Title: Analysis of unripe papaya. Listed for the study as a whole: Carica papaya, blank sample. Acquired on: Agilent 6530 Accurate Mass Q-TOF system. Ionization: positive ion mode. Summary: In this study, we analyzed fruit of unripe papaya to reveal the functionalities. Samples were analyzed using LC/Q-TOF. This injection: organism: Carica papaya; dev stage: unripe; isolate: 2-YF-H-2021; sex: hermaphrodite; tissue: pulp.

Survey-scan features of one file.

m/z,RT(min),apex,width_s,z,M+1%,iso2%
704.208,2.01,7.0e3,6,-,-,-
696.720,2.01,9.2e3,6,-,-,-
705.191,2.01,4.5e3,5,-,-,-
236.111,2.02,5.2e4,6,-,-,-
219.025,2.02,3.6e4,10,1,8,9
543.128,2.02,1.7e4,5,1,25,17
241.075,2.02,6.3e3,10,-,-,-
128.041,2.02,6.2e3,3,-,-,-
606.188,2.02,5.8e3,5,2,68,-
128.066,2.02,5.0e3,3,-,-,-
203.050,2.02,8.8e3,12,-,-,-
218.099,2.02,8.2e3,6,-,-,-
684.250,2.02,5.9e3,4,1,31,12
280.111,2.02,5.3e3,2,-,-,-
325.110,2.03,8.9e4,6,1,15,4
289.089,2.03,3.7e4,6,-,-,-
522.199,2.03,3.0e4,5,1,21,8
342.137,2.03,2.3e4,4,-,-,-
129.064,2.03,6.1e3,5,-,-,-
307.101,2.03,1.0e4,6,-,-,-
504.188,2.03,1.0e4,3,-,-,-
365.102,2.03,8.5e3,9,-,-,-
109.028,2.03,6.0e3,8,-,-,-
237.115,2.03,5.8e3,6,-,-,-
360.148,2.03,1.7e5,7,1,14,-
127.038,2.03,1.0e5,7,1,8,-
145.048,2.03,6.3e4,8,1,7,-
198.095,2.03,3.8e4,9,-,-,-
163.059,2.03,3.5e4,8,-,-,-
69.034,2.03,2.0e4,7,-,-,-
177.060,2.03,1.8e4,5,1,9,-
525.162,2.03,1.8e4,7,2,59,-
271.079,2.03,1.8e4,5,1,18,-
343.123,2.03,1.7e4,8,-,-,-
696.219,2.03,1.4e4,6,1,50,8
533.152,2.03,7.9e3,7,2,44,-
253.069,2.03,6.9e3,4,-,-,-
712.194,2.03,5.9e3,6,-,-,-
223.059,2.03,4.6e3,5,-,-,-
204.085,2.04,2.3e4,7,-,-,-
99.044,2.04,1.2e4,7,-,-,-
186.074,2.04,7.2e3,9,-,-,-
229.071,2.04,6.6e3,4,-,-,-
168.064,2.04,6.2e3,7,-,-,-
205.110,2.04,4.9e3,2,-,-,-
362.147,2.05,7.2e3,7,-,-,-
526.163,2.05,7.1e3,7,2,35,-
138.054,2.05,4.5e5,5,1,7,-
180.085,2.05,6.9e4,9,1,9,-
97.028,2.05,1.3e4,9,1,8,-
290.087,2.05,1.1e4,4,-,-,-
541.138,2.05,8.2e3,7,2,39,-
61.040,2.05,5.6e3,4,-,-,-
274.087,2.05,5.1e3,2,-,-,-
85.028,2.06,4.3e4,9,1,5,-
370.081,2.06,5.4e3,8,2,34,-
160.095,2.06,8.2e3,6,-,-,-
116.070,2.06,1.4e5,5,1,7,-
362.095,2.06,9.2e3,8,2,36,-
325.039,2.06,6.2e3,7,-,-,-
354.106,2.07,1.7e4,9,1,29,-
805.174,2.07,7.5e3,5,-,-,-
115.039,2.07,7.0e3,10,-,-,-
363.112,2.07,4.7e3,5,-,-,-
348.068,2.08,1.2e4,7,-,-,-
70.065,2.08,2.8e4,6,-,-,-
273.581,2.08,9.5e3,7,1,19,-
354.607,2.08,7.4e3,9,1,20,-
253.116,2.08,1.0e4,9,-,-,-
283.105,2.08,5.0e3,2,-,-,-
337.159,2.09,4.2e5,8,1,14,-
281.069,2.09,1.1e4,8,2,26,-
260.108,2.09,7.6e3,8,-,-,-
274.081,2.09,6.6e3,4,2,28,-
301.137,2.09,6.6e3,9,-,-,-
175.106,2.09,9.0e5,5,1,8,1
112.075,2.09,2.6e4,5,-,-,-
278.121,2.10,3.3e4,8,-,-,-
273.082,2.10,2.6e4,6,-,-,-
129.101,2.10,9.6e3,6,-,-,-
134.078,2.10,1.0e4,4,-,-,-
349.205,2.10,7.4e3,4,1,19,-
114.090,2.11,6.8e3,5,-,-,-
319.148,2.11,4.4e4,9,1,16,3
290.079,2.11,1.3e4,8,-,-,-
131.117,2.11,3.6e4,4,1,8,-
200.043,2.11,1.2e4,7,-,-,-
294.171,2.11,6.5e3,4,-,-,-
192.054,2.12,2.2e4,9,2,31,-
282.088,2.12,2.5e4,7,-,-,-
463.063,2.12,4.9e3,9,-,-,-
155.018,2.12,4.8e3,11,-,-,-
293.169,2.13,4.5e4,8,-,-,-
339.163,2.13,1.2e4,9,-,-,-
282.586,2.13,8.6e3,8,-,-,-
425.171,2.13,4.5e3,7,-,-,-
183.049,2.13,1.2e4,11,-,-,-
193.060,2.15,5.4e3,4,-,-,-
296.132,2.16,6.4e4,10,1,13,-
481.071,2.16,7.4e3,10,-,-,-
307.149,2.18,1.9e4,5,-,-,-
150.077,2.18,1.3e4,4,1,12,-
242.086,2.19,1.1e4,8,-,-,-
381.081,2.19,4.5e3,3,-,-,-
174.076,2.21,1.9e4,4,-,-,-
282.587,2.21,5.1e3,3,-,-,-
249.045,2.21,6.9e3,5,1,24,24
143.027,2.21,4.6e3,8,-,-,-
189.039,2.23,6.1e3,20,-,-,-
224.077,2.23,6.1e3,7,-,-,-
368.154,2.25,7.1e3,6,-,-,-
249.074,2.27,7.8e3,1,-,-,-
189.121,2.28,8.7e3,6,-,-,-
262.127,2.28,1.4e5,5,1,14,3
244.118,2.28,7.2e3,5,1,24,-
176.094,2.28,6.5e3,2,-,-,-
342.136,2.28,4.8e3,3,-,-,-
280.137,2.28,5.1e5,4,1,11,2
216.122,2.28,1.9e4,4,1,19,-
250.126,2.28,1.3e4,5,1,12,6
242.136,2.28,1.0e4,4,-,-,-
200.126,2.28,9.6e3,3,-,-,-
118.086,2.29,1.7e5,4,1,7,1
307.083,2.29,2.0e4,5,2,27,-
388.107,2.29,1.4e4,3,2,35,-
410.165,2.29,5.6e3,4,-,-,-
218.136,2.29,5.5e3,4,-,-,-
351.173,2.29,4.5e3,8,-,-,-
72.081,2.29,6.3e4,4,1,6,-
256.126,2.29,2.9e4,3,-,-,-
130.087,2.29,1.1e4,4,-,-,-
369.009,2.29,7.1e3,3,-,-,-
177.034,2.29,7.1e3,3,-,-,-
360.142,2.29,6.6e3,1,-,-,-
240.072,2.29,4.7e3,3,-,-,-
232.116,2.29,4.6e3,6,-,-,-
308.089,2.30,6.5e4,2,-,-,-
314.090,2.30,2.0e4,3,1,19,9
356.153,2.30,8.4e3,4,-,-,-
202.178,2.30,7.2e3,3,-,-,-
146.093,2.30,5.8e3,3,-,-,-
307.582,2.30,5.3e3,3,-,-,-
471.081,2.30,5.0e3,6,-,-,-
320.090,2.30,5.0e3,3,-,-,-
257.126,2.30,4.7e3,3,-,-,-
342.138,2.30,4.6e3,9,-,-,-
470.140,2.30,1.9e4,2,1,26,-
238.083,2.30,5.5e3,2,-,-,-
321.961,2.31,1.0e4,8,-,-,-
322.967,2.31,5.2e3,5,-,-,-
274.091,2.31,4.2e4,5,-,-,-
227.147,2.32,6.6e3,1,-,-,-
409.180,2.32,5.7e3,5,-,-,-
291.018,2.33,2.0e4,8,1,24,33
337.060,2.33,1.4e4,11,-,-,-
275.094,2.33,6.0e3,3,-,-,-
337.157,2.33,1.4e4,5,-,-,-
295.112,2.34,1.7e4,5,-,-,-
226.142,2.34,5.7e4,6,1,13,2
206.064,2.34,1.6e4,2,-,-,-
224.077,2.35,4.7e3,2,-,-,-
242.087,2.36,5.6e3,10,-,-,-
312.109,2.38,5.7e3,5,-,-,-
312.113,2.38,5.4e3,6,-,-,-
224.080,2.38,4.7e3,6,-,-,-
172.976,2.41,4.6e3,19,-,-,-
337.163,2.42,8.0e3,2,1,19,-
321.966,2.42,7.1e3,2,-,-,-
307.085,2.42,4.6e3,2,-,-,-
274.094,2.42,1.9e4,4,1,15,-
291.020,2.42,1.6e4,8,1,23,33
256.108,2.42,6.1e3,2,-,-,-
226.142,2.43,2.7e4,6,-,-,-
321.962,2.43,6.8e3,7,-,-,-
295.114,2.46,1.3e4,5,-,-,-
224.079,2.46,4.8e3,6,-,-,-
229.974,2.47,7.7e3,13,-,-,-
203.053,2.47,4.7e3,4,-,-,-
312.109,2.47,4.6e3,10,-,-,-
337.060,2.48,1.1e4,7,-,-,-
322.969,2.48,5.2e3,12,-,-,-
306.998,2.49,4.5e3,8,-,-,-
229.973,2.50,7.8e3,6,-,-,-
293.013,2.50,4.8e3,4,-,-,-
198.024,2.50,4.6e3,8,-,-,-
123.011,2.51,4.6e3,17,-,-,-
369.010,2.52,6.1e3,10,1,17,-
127.070,2.52,8.2e3,38,-,-,-
266.122,2.53,1.7e4,21,-,-,-
198.098,2.53,1.0e4,3,-,-,-
266.124,2.54,1.7e4,4,-,-,-
189.038,2.55,5.3e3,21,-,-,-
224.077,2.55,5.2e3,6,-,-,-
203.051,2.57,6.3e3,20,-,-,-
256.105,2.58,9.7e3,9,-,-,-
206.066,2.72,9.1e3,9,-,-,-
308.091,2.73,2.4e4,8,-,-,-
210.062,2.74,5.6e3,12,-,-,-
256.115,2.75,8.6e3,3,-,-,-
123.055,2.75,7.0e3,11,-,-,-
307.084,2.77,5.2e3,6,-,-,-
274.093,2.78,2.1e4,9,-,-,-
256.116,2.79,7.4e3,1,-,-,-
307.082,2.79,5.6e3,6,-,-,-
256.104,2.83,5.5e3,6,-,-,-
295.114,2.84,5.0e3,6,-,-,-
470.147,2.90,5.9e3,1,1,21,-
266.122,2.91,4.8e3,3,-,-,-
388.109,2.93,5.7e3,5,2,36,-
470.142,2.94,5.0e3,5,-,-,-
226.144,2.96,8.7e4,3,1,14,-
210.061,2.96,1.4e4,5,1,13,-
314.091,2.96,1.2e4,5,-,-,-
268.103,2.96,4.9e3,3,-,-,-
314.095,2.96,1.1e4,2,-,-,-
139.003,2.96,6.0e3,5,-,-,-
345.137,2.96,5.0e3,5,1,29,-
175.023,2.97,6.7e3,5,-,-,-
129.018,2.97,1.0e4,5,-,-,-
326.126,2.97,5.4e3,2,1,21,14
229.154,2.97,5.0e3,5,-,-,-
130.050,2.98,3.7e4,4,1,7,-
344.134,2.98,2.8e4,3,-,-,-
288.063,2.98,1.1e4,4,-,-,-
176.092,2.98,7.9e3,2,-,-,-
158.117,2.98,7.5e3,4,-,-,-
446.153,2.98,5.9e3,3,-,-,-
294.154,2.98,4.4e5,4,1,12,2
276.144,2.98,1.1e5,3,-,-,-
202.144,2.98,1.0e5,4,1,11,2
182.081,2.98,8.2e4,3,1,11,-
277.144,2.98,1.6e4,4,1,15,-
165.054,2.98,1.6e4,4,1,13,-
230.136,2.98,7.2e3,4,1,20,-
241.152,2.98,7.0e3,5,1,19,-
326.121,2.98,5.0e3,5,1,21,-
450.116,2.98,4.7e3,3,-,-,-
136.075,2.99,1.4e4,4,1,10,-
230.140,2.99,7.3e3,3,-,-,-
132.102,2.99,2.6e5,4,1,8,1
86.097,2.99,6.1e4,4,1,6,-
258.134,2.99,5.3e3,5,-,-,-
127.031,3.03,4.5e3,2,-,-,-
127.033,3.06,4.8e3,3,-,-,-
228.159,3.08,7.6e4,5,1,18,3
127.032,3.13,5.3e3,9,-,-,-
145.050,3.16,4.5e3,7,-,-,-
132.102,3.23,2.3e5,5,1,7,1
86.097,3.23,4.7e4,5,-,-,-
228.159,3.30,2.9e4,6,1,17,-
184.060,3.34,5.5e3,5,1,23,-
127.029,3.47,5.2e3,51,-,-,-
270.133,3.82,1.0e4,9,1,18,-
158.965,3.85,6.1e3,67,-,-,-
127.028,4.07,5.3e3,14,-,-,-
127.027,4.30,5.3e3,20,-,-,-
127.072,4.49,7.5e3,154,-,-,-
141.960,4.50,9.3e3,2,-,-,-
158.965,4.56,6.6e3,44,-,-,-
328.139,4.70,1.2e4,7,-,-,-
328.139,4.79,1.2e4,28,-,-,-
272.185,5.01,5.6e3,8,-,-,-
110.009,5.15,9.8e3,156,-,-,-
158.965,5.17,6.5e3,41,1,9,-
141.958,5.26,1.1e4,183,-,-,-
922.010,5.46,1.4e5,1,1,20,3
120.081,5.46,2.4e4,13,-,-,-
166.086,5.48,7.4e4,12,1,11,-
151.035,5.49,5.7e3,118,-,-,-
922.010,5.51,6.1e4,1,1,20,3
127.026,5.54,6.3e3,66,-,-,-
121.051,5.55,5.7e3,1,-,-,-
922.010,5.94,2.1e4,1,1,21,-
121.051,5.94,7.2e3,1,-,-,-
127.024,8.07,7.0e3,268,-,-,-
432.023,9.22,7.7e3,20,1,35,-
168.047,9.23,3.5e4,18,-,-,-
330.098,9.28,8.5e3,17,-,-,-
168.049,9.70,5.2e3,26,-,-,-
158.966,9.99,6.3e3,4,-,-,-
158.963,10.14,6.8e3,2,-,-,-
141.958,10.96,1.3e4,419,-,-,-
158.964,10.97,7.4e3,322,-,-,-
158.964,11.16,7.3e3,21,-,-,-
158.966,11.35,6.7e3,2,-,-,-
158.964,11.47,7.3e3,26,-,-,-
151.034,11.51,6.8e3,575,-,-,-
110.008,11.66,1.2e4,593,-,-,-
127.024,11.72,7.1e3,248,-,-,-
127.071,11.97,8.1e3,610,-,-,-
158.964,12.09,6.4e3,101,-,-,-
141.958,12.74,1.0e4,22,1,9,-
141.958,12.98,8.6e3,131,-,-,-
114.091,13.39,1.2e4,10,1,10,-
158.964,13.51,5.2e3,39,-,-,-
418.243,13.63,1.5e4,23,1,21,-
298.097,13.74,5.1e4,7,1,15,-
136.062,13.75,4.5e3,7,-,-,-
205.097,13.87,2.2e4,7,1,15,-
188.070,13.87,1.3e4,8,1,15,-
418.240,13.95,9.3e3,2,-,-,-
418.247,14.21,2.7e4,3,-,-,-
419.246,14.23,6.5e3,6,-,-,-
158.964,14.34,4.6e3,44,-,-,-
418.241,14.40,6.7e4,2,1,22,-
418.246,14.66,8.5e3,2,1,24,-
412.279,14.93,4.5e3,5,-,-,-
418.242,14.95,7.1e3,11,-,-,-
141.958,15.17,6.0e3,331,-,-,-
130.158,15.24,7.4e4,5,1,10,-
272.184,15.41,1.0e4,7,1,20,-
127.024,15.45,4.6e3,35,-,-,-
922.010,15.75,6.0e3,2,1,25,-
151.035,15.80,5.2e3,244,-,-,-
258.195,15.88,1.3e4,6,-,-,-
256.190,15.89,7.5e5,7,1,15,-
238.179,15.90,6.6e3,7,-,-,-
388.252,16.18,6.8e3,9,-,-,-
238.070,16.40,4.6e3,5,-,-,-
432.280,16.57,7.3e3,5,1,24,-
256.188,16.63,6.7e3,2,-,-,-
476.307,16.91,5.7e3,5,1,27,-
258.207,17.15,5.6e3,4,-,-,-
127.024,17.21,4.6e3,255,-,-,-
247.187,17.39,7.6e3,6,2,34,-
238.682,17.49,6.4e3,5,-,-,-
238.180,17.50,2.0e4,3,-,-,-
475.351,17.51,1.1e4,3,1,32,8
374.144,18.05,2.9e4,4,1,18,-
270.206,18.29,1.2e4,5,1,17,-
183.185,18.30,1.4e4,5,1,21,-
251.185,18.52,5.3e3,11,-,-,-
354.176,18.56,5.8e3,4,-,-,-
399.143,18.66,1.0e4,5,-,-,-
182.190,18.84,1.6e4,9,-,-,-
149.045,19.29,5.2e3,73,-,-,-
163.133,19.49,1.1e5,19,1,9,1
89.060,19.49,1.0e4,18,-,-,-
107.070,19.64,2.3e4,18,1,7,-
180.159,19.65,6.0e3,18,-,-,-
101.096,19.66,5.1e3,18,-,-,-
241.203,19.81,6.2e3,5,2,34,-
151.035,19.95,5.0e3,49,-,-,-
163.132,20.08,1.3e4,31,-,-,-
207.159,20.12,7.7e3,9,-,-,-
151.035,20.23,5.0e3,15,-,-,-
127.072,20.36,8.6e3,286,-,-,-
127.024,20.61,5.1e3,38,-,-,-
151.035,20.62,4.8e3,22,-,-,-
109.998,20.71,7.0e3,3,-,-,-
183.089,20.71,4.5e3,4,-,-,-
127.060,20.71,8.1e3,2,-,-,-
163.119,20.73,6.6e3,2,-,-,-
171.148,21.04,7.2e3,14,-,-,-
186.221,21.10,1.2e4,8,-,-,-
141.957,21.39,4.7e3,318,-,-,-
922.010,21.51,1.3e5,1,1,20,3
121.051,21.51,1.7e4,1,-,-,-
151.035,21.53,5.1e3,55,-,-,-
216.195,21.95,4.7e3,5,1,18,-
127.023,21.96,4.7e3,318,-,-,-
922.010,21.98,8.7e3,4,-,-,-
121.051,22.02,4.8e3,1,-,-,-
188.201,22.03,8.9e4,5,-,-,-
189.204,22.04,1.1e4,5,1,11,-
143.070,22.11,4.7e3,12,-,-,-
175.096,22.12,4.5e3,10,-,-,-
110.008,22.29,8.1e3,318,-,-,-
127.072,22.85,8.6e3,210,-,-,-
226.178,22.89,9.6e3,4,1,18,-
244.189,22.90,1.6e4,5,1,15,-
214.178,23.30,4.6e3,14,-,-,-
115.111,23.50,4.8e3,7,1,14,-
191.162,23.52,1.3e4,6,1,14,-
59.049,23.52,5.1e3,8,-,-,-
163.074,23.57,1.2e4,8,1,16,-
221.136,23.72,4.5e3,6,-,-,-
151.034,23.96,5.0e3,247,-,-,-
163.074,24.05,7.7e4,13,-,-,-
164.077,24.06,9.4e3,13,1,11,-
163.127,24.13,6.5e3,3,-,-,-
239.126,24.29,2.6e5,7,1,14,2
163.074,24.29,2.0e5,7,1,10,1
59.050,24.29,2.3e4,7,-,-,-
277.082,24.29,1.1e4,10,-,-,-
261.108,24.29,5.7e4,9,1,16,-
117.090,24.30,2.7e4,7,1,9,-
270.168,24.32,9.7e3,11,-,-,-
205.142,24.42,3.6e4,7,1,14,-
222.168,24.42,8.2e3,7,1,15,-
163.127,24.42,6.5e3,9,-,-,-
87.044,24.42,1.5e4,7,1,6,-
163.130,24.71,4.6e3,2,-,-,-
229.197,24.75,7.4e3,15,-,-,-
274.272,24.78,2.8e4,4,1,17,2
228.194,24.79,4.6e4,15,-,-,-
301.283,24.79,5.0e3,5,1,23,-
250.176,24.80,4.9e3,14,-,-,-
230.245,24.89,5.6e3,4,1,23,-
192.137,24.90,4.6e3,6,-,-,-
